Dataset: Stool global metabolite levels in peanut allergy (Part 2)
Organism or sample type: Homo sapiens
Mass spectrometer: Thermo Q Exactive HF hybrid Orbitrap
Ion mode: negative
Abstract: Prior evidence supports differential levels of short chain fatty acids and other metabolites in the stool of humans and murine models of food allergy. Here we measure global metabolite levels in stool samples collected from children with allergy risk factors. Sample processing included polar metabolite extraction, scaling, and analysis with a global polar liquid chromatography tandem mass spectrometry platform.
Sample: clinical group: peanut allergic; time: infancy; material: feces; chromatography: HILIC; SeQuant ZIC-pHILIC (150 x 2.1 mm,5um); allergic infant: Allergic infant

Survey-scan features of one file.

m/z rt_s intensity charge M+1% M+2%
289.0715 383 4.6e4 - - -
85.0284 384 2.6e5 - - -
129.0454 384 2.3e5 - - -
283.1185 384 1.8e5 - - -
165.0408 384 8.2e4 - - -
393.1872 384 6.8e4 - - -
135.0305 384 5.0e4 - - -
383.0441 386 2.7e5 - - -
171.0657 386 6.8e4 - - -
433.1132 386 4.6e4 - - -
146.0817 386 4.6e4 - - -
215.1287 386 4.6e4 - - -
103.9978 386 4.6e4 - - -
75.0327 387 9.7e4 - - -
163.0393 387 8.4e4 - - -
378.1405 387 6.0e4 - - -
127.0392 387 4.7e4 - - -
234.0981 388 1.4e5 - - -
225.1128 388 1.1e5 - - -
364.9970 388 9.3e4 - - -
251.1037 388 6.8e4 - - -
156.0660 388 6.7e4 - - -
125.0236 388 6.2e4 - - -
235.1700 388 5.7e4 - - -
146.0241 388 5.4e4 - - -
92.0204 388 5.1e4 - - -
387.0554 388 4.8e4 - - -
359.1931 388 4.5e4 - - -
199.1699 388 4.4e4 - - -
171.0291 388 4.3e4 - - -
181.0933 390 2.9e5 - - -
210.0879 390 1.5e5 - - -
400.1610 390 1.3e5 - - -
203.0015 390 1.1e5 - - -
257.0666 390 1.1e5 - - -
225.0399 390 1.0e5 - - -
235.1183 390 7.4e4 - - -
162.0224 390 7.2e4 - - -
183.0292 390 6.7e4 - - -
147.0979 390 5.8e4 - - -
